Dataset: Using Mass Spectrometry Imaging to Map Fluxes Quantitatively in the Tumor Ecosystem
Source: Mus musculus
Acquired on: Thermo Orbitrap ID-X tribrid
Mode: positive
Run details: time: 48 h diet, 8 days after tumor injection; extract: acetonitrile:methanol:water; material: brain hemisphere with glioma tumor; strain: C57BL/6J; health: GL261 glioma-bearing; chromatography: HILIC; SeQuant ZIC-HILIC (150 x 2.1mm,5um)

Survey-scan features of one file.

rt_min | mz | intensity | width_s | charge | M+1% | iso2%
0.76 | 774.544 | 4.7e5 | 8 | 1 | 46 | -
0.76 | 750.543 | 3.8e5 | 10 | 1 | 46 | -
0.76 | 782.548 | 3.6e5 | 13 | - | - | -
0.76 | 89.618 | 3.6e5 | 12 | - | - | -
0.76 | 746.606 | 3.6e5 | 13 | 1 | 52 | -
0.76 | 776.559 | 3.5e5 | 8 | 1 | 53 | 23
0.76 | 173.477 | 3.0e5 | 15 | - | - | -
0.76 | 724.528 | 2.9e5 | 8 | 1 | 45 | -
0.76 | 806.546 | 2.8e5 | 12 | - | - | -
0.76 | 838.631 | 2.7e5 | 13 | 1 | 57 | -
0.76 | 90.066 | 2.5e5 | 12 | - | - | -
0.76 | 782.537 | 2.4e5 | 13 | 1 | 44 | -
0.76 | 830.570 | 2.2e5 | 13 | 1 | 54 | -
0.76 | 740.523 | 2.1e5 | 10 | 1 | 52 | -
0.76 | 806.536 | 2.0e5 | 12 | - | - | -
0.76 | 854.569 | 1.8e5 | 12 | 1 | 75 | -
0.76 | 87.063 | 1.8e5 | 13 | - | - | -
0.76 | 878.569 | 1.8e5 | 10 | 1 | 57 | -
0.76 | 818.606 | 1.6e5 | 8 | 1 | 52 | -
0.76 | 89.730 | 1.5e5 | 12 | - | - | -
0.76 | 752.559 | 1.5e5 | 8 | 1 | 61 | -
0.76 | 814.631 | 1.5e5 | 13 | 1 | 74 | -
0.76 | 315.253 | 1.5e5 | 7 | - | - | -
0.76 | 793.593 | 1.3e5 | 8 | - | - | -
0.76 | 87.400 | 1.3e5 | 12 | - | - | -
0.76 | 332.331 | 1.3e5 | 10 | - | - | -
0.76 | 796.585 | 1.2e5 | 12 | 1 | 61 | -
0.76 | 774.601 | 1.2e5 | 13 | - | - | -
0.76 | 90.178 | 1.0e5 | 12 | - | - | -
0.76 | 744.554 | 9.9e4 | 10 | 1 | 34 | -
0.76 | 485.431 | 9.9e4 | 7 | - | - | -
0.76 | 858.600 | 9.3e4 | 13 | 1 | 76 | -
0.76 | 92.733 | 9.3e4 | 12 | - | - | -
0.76 | 516.426 | 9.2e4 | 7 | - | - | -
0.76 | 820.620 | 7.6e4 | 12 | - | - | -
0.76 | 718.539 | 6.8e4 | 17 | - | - | -
0.79 | 806.570 | 8.6e6 | 13 | 1 | 50 | -
0.79 | 734.570 | 4.4e6 | 13 | 1 | 43 | 11
0.79 | 786.601 | 3.6e6 | 13 | 1 | 49 | -
0.79 | 788.616 | 2.2e6 | 13 | 1 | 47 | 15
0.79 | 794.606 | 3.2e5 | 12 | 1 | 55 | -
0.79 | 756.554 | 2.9e5 | 15 | 1 | 63 | 35
0.79 | 113.059 | 1.9e5 | 7 | - | - | -
0.79 | 766.575 | 1.9e5 | 10 | - | - | -
0.79 | 804.554 | 1.6e5 | 13 | 1 | 60 | -
0.79 | 860.616 | 1.1e5 | 15 | - | - | -
0.79 | 790.575 | 8.8e4 | 12 | - | - | -
0.79 | 84.732 | 7.7e4 | 12 | - | - | -
0.79 | 720.554 | 7.6e4 | 13 | - | - | -
0.81 | 760.585 | 2.4e7 | 13 | 1 | 46 | 11
0.81 | 782.570 | 1.1e7 | 13 | 1 | 47 | 18
0.81 | 758.570 | 4.1e6 | 13 | 1 | 43 | 22
0.81 | 732.554 | 3.4e6 | 15 | 1 | 48 | -
0.81 | 84.509 | 1.1e6 | 13 | - | - | -
0.81 | 706.538 | 6.8e5 | 15 | 1 | 48 | 11
0.81 | 84.621 | 4.7e5 | 13 | - | - | -
0.81 | 86.952 | 4.6e5 | 13 | - | - | -
0.81 | 768.590 | 3.1e5 | 12 | 1 | 49 | 25
0.81 | 780.554 | 2.9e5 | 13 | 1 | 47 | -
0.81 | 730.539 | 2.8e5 | 13 | 1 | 46 | -
0.81 | 746.570 | 2.1e5 | 12 | 1 | 51 | -
0.81 | 718.575 | 1.6e5 | 13 | 1 | 47 | -
0.81 | 81.618 | 1.5e5 | 13 | - | - | -
0.81 | 704.523 | 1.5e5 | 13 | 1 | 43 | -
0.81 | 744.591 | 1.4e5 | 15 | - | - | -
0.81 | 84.285 | 1.4e5 | 13 | - | - | -
0.81 | 81.395 | 1.1e5 | 13 | - | - | -
0.81 | 89.842 | 8.7e4 | 12 | - | - | -
0.81 | 806.525 | 8.5e4 | 8 | - | - | -
0.81 | 190.145 | 7.8e4 | 13 | - | - | -
0.81 | 432.227 | 7.7e4 | 12 | - | - | -
0.84 | 729.591 | 3.8e5 | 17 | 1 | 49 | -
0.84 | 173.478 | 2.5e5 | 10 | - | - | -
0.84 | 731.606 | 2.5e5 | 19 | 1 | 58 | -
0.84 | 760.544 | 2.3e5 | 15 | 1 | 47 | -
0.84 | 256.264 | 2.0e5 | 12 | 1 | 14 | -
0.84 | 318.191 | 1.8e5 | 12 | - | - | -
0.84 | 328.357 | 1.1e5 | 12 | - | - | -
0.84 | 267.172 | 1.0e5 | 10 | - | - | -
0.84 | 415.200 | 9.6e4 | 17 | - | - | -
0.84 | 301.165 | 8.4e4 | 10 | - | - | -
0.84 | 295.118 | 7.1e4 | 14 | - | - | -
0.87 | 415.212 | 3.8e6 | 13 | 1 | 24 | 4
0.87 | 113.060 | 7.3e5 | 7 | 1 | 7 | -
0.87 | 119.086 | 2.1e5 | 14 | - | - | -
0.87 | 703.575 | 1.3e5 | 12 | - | - | -
0.87 | 570.283 | 1.2e5 | 13 | - | - | -
0.87 | 226.180 | 1.1e5 | 8 | - | - | -
0.87 | 98.984 | 9.3e4 | 10 | - | - | -
0.87 | 397.201 | 7.9e4 | 8 | - | - | -
0.87 | 460.269 | 7.8e4 | 14 | - | - | -
0.90 | 432.238 | 2.0e6 | 12 | 1 | 23 | -
0.90 | 247.154 | 5.2e5 | 10 | 1 | 12 | -
0.90 | 473.265 | 3.8e5 | 14 | 1 | 29 | -
0.90 | 415.203 | 2.7e5 | 14 | 1 | 19 | -
0.90 | 217.107 | 2.4e5 | 9 | - | - | -
0.90 | 228.232 | 1.7e5 | 10 | - | - | -
0.90 | 334.310 | 1.6e5 | 12 | 1 | 35 | -
0.90 | 281.138 | 1.4e5 | 12 | - | - | -
0.90 | 309.227 | 7.8e4 | 9 | - | - | -
0.90 | 264.180 | 7.2e4 | 9 | - | - | -
0.93 | 286.310 | 7.6e5 | 14 | 1 | 18 | -
0.93 | 212.143 | 7.2e5 | 10 | 1 | 13 | -
0.93 | 448.342 | 5.2e5 | 12 | 1 | 29 | -
0.93 | 526.293 | 3.7e5 | 14 | 1 | 27 | -
0.93 | 502.293 | 2.2e5 | 12 | 1 | 29 | -
0.93 | 228.196 | 2.0e5 | 10 | - | - | -
0.93 | 123.080 | 1.5e5 | 12 | - | - | -
0.93 | 424.342 | 1.3e5 | 12 | - | - | -
0.93 | 306.279 | 1.2e5 | 12 | 1 | 33 | -
0.93 | 221.175 | 1.1e5 | 9 | - | - | -
0.93 | 101.060 | 9.6e4 | 5 | - | - | -
0.93 | 91.054 | 9.5e4 | 14 | - | - | -
0.96 | 426.358 | 9.2e5 | 12 | 1 | 26 | 6
0.96 | 251.185 | 3.3e5 | 9 | - | - | -
0.96 | 544.340 | 2.9e5 | 14 | 1 | 30 | -
0.96 | 115.075 | 1.7e5 | 9 | - | - | -
0.96 | 176.074 | 1.0e5 | 7 | - | - | -
0.96 | 191.128 | 1.0e5 | 9 | - | - | -
0.96 | 476.307 | 9.1e4 | 10 | 1 | 32 | -
0.96 | 172.132 | 8.7e4 | 9 | - | - | -
0.96 | 212.140 | 7.5e4 | 10 | - | - | -
0.96 | 290.160 | 7.5e4 | 9 | - | - | -
0.98 | 193.143 | 7.8e6 | 9 | 1 | 8 | -
0.98 | 258.279 | 2.5e6 | 10 | 1 | 15 | -
0.98 | 117.091 | 1.9e6 | 7 | 1 | 5 | -
0.98 | 400.342 | 1.5e6 | 10 | 1 | 20 | 3
0.98 | 193.141 | 1.4e6 | 7 | - | - | -
0.98 | 524.371 | 1.2e6 | 14 | 1 | 28 | 5
0.98 | 522.356 | 1.2e6 | 14 | 1 | 28 | 8
0.98 | 117.090 | 5.0e5 | 7 | - | - | -
0.98 | 175.133 | 4.2e5 | 9 | - | - | -
0.98 | 258.275 | 3.4e5 | 9 | - | - | -
0.98 | 428.373 | 3.3e5 | 12 | 1 | 28 | -
0.98 | 210.170 | 2.9e5 | 9 | - | - | -
0.98 | 209.138 | 2.1e5 | 7 | - | - | -
0.98 | 568.340 | 2.0e5 | 12 | 1 | 34 | -
0.98 | 480.309 | 1.8e5 | 12 | - | - | -
0.98 | 520.340 | 1.7e5 | 12 | 1 | 21 | 44
0.98 | 388.254 | 1.2e5 | 7 | - | - | -
0.98 | 432.280 | 8.5e4 | 10 | - | - | -
0.98 | 438.298 | 7.7e4 | 10 | - | - | -
0.98 | 286.305 | 6.9e4 | 12 | - | - | -
1.01 | 496.340 | 4.0e6 | 10 | 1 | 25 | 4
1.01 | 230.248 | 1.2e6 | 9 | 1 | 11 | -
1.01 | 372.311 | 7.3e5 | 9 | 1 | 23 | -
1.01 | 122.096 | 4.5e5 | 7 | - | - | -
1.01 | 117.090 | 3.2e5 | 7 | - | - | -
1.01 | 398.327 | 2.9e5 | 10 | 1 | 27 | -
1.01 | 172.133 | 2.3e5 | 7 | - | - | -
1.01 | 482.324 | 2.0e5 | 12 | 1 | 40 | -
1.01 | 215.125 | 1.7e5 | 9 | - | - | -
1.01 | 454.293 | 1.7e5 | 10 | - | - | -
1.01 | 81.045 | 1.5e5 | 16 | - | - | -
1.01 | 464.313 | 9.8e4 | 12 | - | - | -
1.01 | 494.324 | 9.7e4 | 10 | 1 | 33 | 96
1.01 | 344.228 | 8.2e4 | 7 | - | - | -
1.01 | 272.258 | 7.9e4 | 7 | - | - | -
1.01 | 122.095 | 7.7e4 | 7 | - | - | -
1.01 | 193.138 | 7.2e4 | 7 | - | - | -
1.01 | 371.327 | 6.8e4 | 7 | - | - | -
1.04 | 239.149 | 4.1e5 | 5 | - | - | -
1.04 | 443.233 | 2.3e5 | 9 | 1 | 32 | -
1.04 | 244.227 | 2.2e5 | 5 | - | - | -
1.04 | 344.279 | 2.1e5 | 7 | - | - | -
1.04 | 370.295 | 2.0e5 | 9 | - | - | -
1.04 | 283.175 | 1.1e5 | 9 | - | - | -
1.07 | 89.060 | 7.4e5 | 5 | - | - | -
1.07 | 89.059 | 2.7e5 | 10 | - | - | -
1.07 | 512.335 | 1.9e5 | 7 | - | - | -
1.07 | 133.085 | 1.0e5 | 5 | - | - | -
1.07 | 171.112 | 9.5e4 | 12 | - | - | -
1.07 | 227.175 | 8.1e4 | 5 | - | - | -
1.07 | 118.065 | 7.4e4 | 9 | - | - | -
1.10 | 114.091 | 1.8e6 | 5 | - | - | -
1.10 | 232.154 | 5.1e5 | 5 | 1 | 11 | -
1.10 | 114.090 | 3.2e5 | 5 | - | - | -
1.10 | 190.107 | 3.0e5 | 5 | - | - | -
1.10 | 212.092 | 1.0e5 | 5 | - | - | -
1.10 | 298.097 | 7.5e4 | 5 | - | - | -
1.10 | 104.070 | 7.4e4 | 5 | - | - | -
1.13 | 146.980 | 2.1e5 | 9 | - | - | -
1.13 | 127.073 | 1.7e5 | 9 | - | - | -
1.13 | 144.981 | 8.3e4 | 16 | - | - | -
1.16 | 123.055 | 2.7e6 | 6 | 1 | 8 | -
1.16 | 212.095 | 1.1e6 | 13 | 1 | 7 | 3
1.16 | 123.054 | 4.3e5 | 7 | - | - | -
1.16 | 104.071 | 1.4e5 | 9 | - | - | -
1.16 | 194.085 | 1.0e5 | 11 | - | - | -
1.19 | 79.042 | 1.3e5 | 16 | - | - | -
1.22 | 114.091 | 9.1e5 | 13 | 1 | 6 | -
1.22 | 80.049 | 1.4e5 | 8 | 1 | 5 | -
1.22 | 91.029 | 1.1e5 | 26 | - | - | -
1.25 | 123.055 | 4.8e6 | 8 | 1 | 7 | -
1.29 | 92.037 | 6.0e5 | 13 | - | - | -
1.38 | 195.123 | 8.8e4 | 15 | - | - | -
1.51 | 151.097 | 1.8e5 | 13 | - | - | -
1.54 | 123.055 | 2.4e6 | 17 | - | - | -
1.54 | 122.096 | 5.1e5 | 19 | - | - | -
1.64 | 92.036 | 1.8e5 | 19 | - | - | -
1.64 | 122.095 | 1.7e5 | 6 | - | - | -
1.67 | 122.097 | 1.2e6 | 10 | 1 | 7 | -
1.67 | 136.112 | 1.3e5 | 10 | - | - | -
1.70 | 92.037 | 7.6e5 | 13 | - | - | -
1.70 | 79.042 | 1.8e5 | 32 | - | - | -
1.70 | 81.045 | 1.7e5 | 43 | 1 | 4 | -
1.70 | 91.029 | 1.6e5 | 39 | - | - | -
1.70 | 124.059 | 1.4e5 | 12 | - | - | -
1.73 | 91.054 | 2.7e5 | 8 | 1 | 8 | -
1.73 | 524.371 | 1.9e5 | 17 | 1 | 27 | 5
1.73 | 400.342 | 7.7e4 | 17 | 1 | 31 | -
1.76 | 522.356 | 1.4e5 | 17 | 1 | 30 | -
1.76 | 482.324 | 8.4e4 | 13 | 1 | 22 | -
1.79 | 496.340 | 1.1e6 | 11 | 1 | 25 | 4
1.79 | 136.112 | 6.2e5 | 9 | 1 | 4 | -
1.79 | 372.311 | 1.1e5 | 11 | 1 | 20 | -
1.79 | 454.293 | 8.6e4 | 9 | 1 | 23 | -
1.83 | 123.055 | 2.9e6 | 9 | 1 | 6 | -
1.83 | 124.059 | 7.5e5 | 7 | - | - | -
1.83 | 80.049 | 4.0e5 | 7 | 1 | 3 | -
1.83 | 80.049 | 1.4e5 | 7 | 1 | 10 | -
1.83 | 91.053 | 9.0e4 | 13 | - | - | -
1.83 | 512.335 | 8.9e4 | 5 | - | - | -
1.86 | 298.097 | 6.6e5 | 5 | - | - | -
1.89 | 242.280 | 1.6e5 | 7 | - | - | -
1.92 | 250.093 | 3.1e5 | 9 | 1 | 8 | -
1.92 | 260.186 | 9.3e4 | 9 | 1 | 16 | -
1.95 | 202.107 | 9.7e4 | 7 | 1 | 10 | -
1.98 | 220.118 | 1.5e6 | 13 | 1 | 9 | 1
1.98 | 92.037 | 7.7e5 | 9 | - | - | -
2.01 | 242.284 | 1.8e6 | 31 | 1 | 17 | 1
2.01 | 123.055 | 4.2e5 | 14 | - | - | -
2.04 | 92.037 | 7.0e5 | 9 | - | - | -
2.10 | 242.280 | 2.1e5 | 22 | 1 | 17 | -
2.16 | 246.170 | 4.8e5 | 16 | 1 | 11 | -
2.16 | 136.062 | 8.4e4 | 24 | - | - | -
2.19 | 92.037 | 7.8e5 | 9 | - | - | -
2.22 | 81.045 | 1.8e5 | 27 | - | - | -
2.31 | 360.355 | 3.2e5 | 6 | - | - | -
2.40 | 402.409 | 3.5e5 | 38 | - | - | -
2.40 | 122.096 | 1.9e5 | 40 | - | - | -
2.40 | 141.066 | 1.6e5 | 15 | - | - | -
2.40 | 171.113 | 1.0e5 | 35 | - | - | -
2.43 | 214.253 | 8.1e6 | 27 | 1 | 13 | 1
2.43 | 214.250 | 1.1e6 | 22 | 1 | 12 | 9
2.43 | 268.099 | 7.8e5 | 7 | - | - | -
2.43 | 374.378 | 5.5e5 | 24 | 1 | 30 | -
2.43 | 91.029 | 1.9e5 | 36 | - | - | -
2.43 | 105.045 | 8.3e4 | 82 | - | - | -
2.46 | 388.394 | 5.4e5 | 29 | 1 | 27 | -
2.46 | 104.037 | 7.5e4 | 40 | - | - | -
2.49 | 326.378 | 7.8e5 | 29 | 1 | 23 | -
2.49 | 409.366 | 9.4e4 | 11 | - | - | -
2.52 | 214.248 | 2.1e5 | 22 | - | - | -
2.55 | 232.154 | 1.6e6 | 22 | 1 | 14 | -
2.55 | 92.037 | 9.6e5 | 39 | - | - | -
2.55 | 479.192 | 2.3e5 | 18 | - | - | -
2.55 | 201.039 | 1.2e5 | 18 | - | - | -
2.58 | 268.100 | 4.4e6 | 16 | 1 | 12 | -
2.58 | 361.350 | 2.1e5 | 11 | - | - | -
2.58 | 232.151 | 1.9e5 | 16 | - | - | -
2.58 | 67.026 | 1.4e5 | 18 | - | - | -
2.58 | 372.078 | 9.9e4 | 13 | - | - | -
2.61 | 268.104 | 3.3e7 | 19 | 1 | 10 | 1
2.64 | 136.062 | 4.2e6 | 18 | 1 | 6 | -
2.64 | 268.097 | 8.5e5 | 16 | - | - | -
2.64 | 361.357 | 7.3e5 | 23 | - | - | -
2.67 | 136.060 | 7.4e5 | 14 | - | - | -
2.67 | 269.101 | 6.8e5 | 19 | 1 | 20 | -
2.67 | 360.345 | 6.1e5 | 19 | - | - | -
2.70 | 408.362 | 2.1e5 | 29 | - | - | -
2.73 | 81.045 | 2.3e5 | 12 | - | - | -
2.82 | 360.362 | 1.4e8 | 38 | 1 | 28 | -
2.82 | 90.090 | 4.6e5 | 26 | - | - | -
2.85 | 333.328 | 7.8e6 | 9 | - | - | -
2.85 | 298.347 | 7.3e5 | 34 | - | - | -
2.90 | 362.369 | 3.9e6 | 41 | - | - | -
2.96 | 240.268 | 1.2e6 | 37 | - | - | -
2.96 | 332.312 | 1.1e6 | 15 | - | - | -
3.01 | 333.325 | 3.3e6 | 18 | - | - | -
3.01 | 346.347 | 9.7e5 | 38 | - | - | -
3.10 | 332.331 | 6.5e8 | 47 | 1 | 24 | 3
3.15 | 332.325 | 6.8e7 | 42 | 1 | 26 | 3
3.15 | 83.082 | 2.5e6 | 47 | - | - | -
3.15 | 212.095 | 7.7e5 | 15 | - | - | -
3.15 | 83.333 | 7.2e5 | 40 | - | - | -
3.18 | 137.045 | 4.5e6 | 8 | - | - | -
3.21 | 332.300 | 5.4e5 | 22 | - | - | -
3.24 | 332.319 | 6.0e6 | 47 | 1 | 27 | -
3.24 | 305.297 | 2.6e6 | 12 | - | - | -
3.24 | 304.305 | 2.1e6 | 7 | - | - | -
3.24 | 335.341 | 1.7e6 | 39 | - | - | -
3.24 | 218.139 | 5.2e5 | 12 | - | - | -
3.29 | 173.477 | 5.5e6 | 8 | - | - | -
3.32 | 333.328 | 1.3e7 | 15 | - | - | -
3.32 | 137.046 | 1.2e7 | 14 | - | - | -
3.32 | 360.356 | 2.2e6 | 17 | - | - | -
3.32 | 91.054 | 1.1e6 | 22 | - | - | -
3.32 | 304.284 | 6.7e5 | 14 | - | - | -
3.35 | 304.294 | 2.0e7 | 12 | 1 | 32 | -
3.35 | 332.312 | 1.5e6 | 24 | - | - | -
3.38 | 304.292 | 8.0e6 | 10 | - | - | -
3.38 | 173.478 | 4.4e6 | 30 | - | - | -
3.41 | 318.315 | 1.7e6 | 34 | - | - | -
3.49 | 305.298 | 1.4e7 | 7 | - | - | -
3.52 | 212.237 | 1.1e6 | 15 | - | - | -
3.58 | 304.295 | 6.1e7 | 14 | - | - | -
3.58 | 76.074 | 2.6e6 | 14 | - | - | -
3.58 | 91.052 | 2.1e6 | 39 | - | - | -
3.58 | 91.054 | 1.0e6 | 25 | - | - | -
3.60 | 304.283 | 1.7e6 | 10 | - | - | -
3.60 | 76.325 | 5.9e5 | 34 | - | - | -
3.63 | 304.286 | 2.4e6 | 40 | - | - | -
3.63 | 120.081 | 1.9e6 | 12 | - | - | -
3.63 | 166.086 | 1.8e6 | 12 | - | - | -
3.69 | 304.300 | 6.8e8 | 39 | 1 | 22 | -
3.69 | 305.293 | 2.3e6 | 24 | - | - | -
3.69 | 212.237 | 1.5e6 | 24 | - | - | -
3.72 | 76.074 | 2.8e6 | 25 | - | - | -
3.72 | 669.592 | 6.4e5 | 20 | - | - | -
3.74 | 304.295 | 7.1e7 | 22 | 1 | 23 | 3
3.77 | 256.300 | 1.0e6 | 31 | - | - | -
3.88 | 204.123 | 3.6e6 | 8 | - | - | -
3.88 | 290.284 | 9.3e5 | 20 | - | - | -
3.88 | 643.569 | 6.3e5 | 10 | - | - | -
3.88 | 304.275 | 6.3e5 | 15 | - | - | -
3.91 | 173.477 | 3.1e6 | 19 | - | - | -
3.91 | 92.037 | 9.0e5 | 35 | - | - | -
3.97 | 91.054 | 5.0e5 | 14 | - | - | -
4.00 | 118.086 | 1.0e7 | 7 | 1 | 6 | -
4.00 | 276.269 | 1.9e6 | 29 | - | - | -
4.00 | 318.279 | 6.3e5 | 22 | - | - | -
4.03 | 118.085 | 2.6e6 | 7 | - | - | -
4.03 | 173.478 | 2.5e6 | 12 | - | - | -
4.03 | 132.102 | 1.3e6 | 9 | - | - | -
4.08 | 204.123 | 2.3e7 | 14 | 1 | 9 | -
4.08 | 86.096 | 6.9e5 | 9 | - | - | -
4.11 | 138.043 | 2.3e5 | 10 | - | - | -
4.14 | 137.046 | 2.0e7 | 9 | 1 | 4 | -
4.14 | 291.070 | 4.9e5 | 19 | - | - | -
4.14 | 277.272 | 3.4e5 | 24 | - | - | -
4.17 | 137.044 | 3.0e6 | 7 | - | - | -
4.17 | 269.088 | 1.8e6 | 14 | 1 | 16 | -
4.17 | 537.169 | 1.7e6 | 12 | 1 | 22 | -
4.17 | 85.028 | 2.9e5 | 14 | - | - | -
4.23 | 92.037 | 5.8e5 | 9 | - | - | -
4.23 | 559.151 | 2.4e5 | 10 | - | - | -
4.23 | 228.265 | 1.8e5 | 18 | - | - | -
4.23 | 79.042 | 1.6e5 | 12 | - | - | -
4.23 | 327.141 | 1.6e5 | 7 | - | - | -
4.23 | 171.113 | 1.4e5 | 10 | - | - | -
4.23 | 241.154 | 1.1e5 | 12 | - | - | -
4.23 | 105.045 | 8.6e4 | 25 | - | - | -
4.26 | 228.269 | 1.7e6 | 26 | 1 | 18 | -
4.31 | 132.102 | 1.6e6 | 11 | - | - | -
4.31 | 86.096 | 8.6e5 | 12 | - | - | -
4.31 | 152.056 | 4.8e5 | 7 | - | - | -
4.31 | 81.045 | 1.6e5 | 16 | - | - | -
4.31 | 91.029 | 1.4e5 | 14 | - | - | -
4.40 | 138.055 | 4.2e5 | 7 | - | - | -
4.40 | 104.052 | 1.4e5 | 5 | - | - | -
4.40 | 173.092 | 1.0e5 | 7 | - | - | -
4.40 | 213.123 | 9.8e4 | 5 | - | - | -
4.40 | 176.128 | 9.6e4 | 7 | - | - | -
4.43 | 248.149 | 1.8e6 | 9 | 1 | 10 | -
4.43 | 133.032 | 7.8e5 | 7 | - | - | -
4.43 | 290.248 | 4.2e5 | 31 | 1 | 19 | -
4.43 | 171.113 | 2.5e5 | 22 | - | - | -
4.43 | 144.982 | 2.3e5 | 13 | - | - | -
4.43 | 79.042 | 2.2e5 | 16 | - | - | -
4.43 | 268.104 | 1.7e5 | 24 | - | - | -
4.43 | 362.305 | 9.0e4 | 18 | - | - | -
4.43 | 616.177 | 7.7e4 | 31 | - | - | -
4.49 | 304.295 | 3.6e6 | 13 | - | - | -
4.49 | 150.058 | 3.0e6 | 7 | 1 | 4 | -
4.49 | 150.057 | 4.4e5 | 13 | - | - | -
4.49 | 104.053 | 3.3e5 | 9 | - | - | -
4.49 | 81.045 | 1.2e5 | 9 | - | - | -
4.53 | 146.980 | 1.3e5 | 17 | - | - | -
4.59 | 112.050 | 1.4e6 | 9 | - | - | -
4.59 | 188.070 | 6.7e5 | 6 | - | - | -
4.59 | 104.071 | 1.8e5 | 18 | - | - | -
4.62 | 91.029 | 1.1e5 | 11 | - | - | -
4.62 | 127.073 | 8.7e4 | 22 | - | - | -
4.62 | 245.161 | 8.0e4 | 13 | - | - | -
4.65 | 244.093 | 5.9e5 | 13 | 1 | 11 | -
4.65 | 487.178 | 4.7e5 | 11 | 1 | 18 | -
4.65 | 112.050 | 4.1e5 | 13 | - | - | -
4.65 | 320.295 | 2.4e5 | 38 | - | - | -
4.65 | 266.075 | 1.2e5 | 15 | - | - | -
4.65 | 122.096 | 1.1e5 | 54 | - | - | -
4.65 | 102.128 | 8.1e4 | 11 | - | - | -
4.68 | 188.071 | 1.5e6 | 9 | 1 | 10 | -
4.68 | 205.097 | 6.0e5 | 11 | 1 | 15 | -
4.68 | 118.065 | 9.3e4 | 9 | - | - | -
4.68 | 113.054 | 8.0e4 | 13 | - | - | -
4.71 | 92.037 | 7.5e5 | 26 | 1 | 6 | -
4.71 | 104.071 | 2.8e5 | 11 | - | - | -
4.71 | 81.045 | 1.6e5 | 49 | - | - | -
4.71 | 79.042 | 1.6e5 | 24 | - | - | -
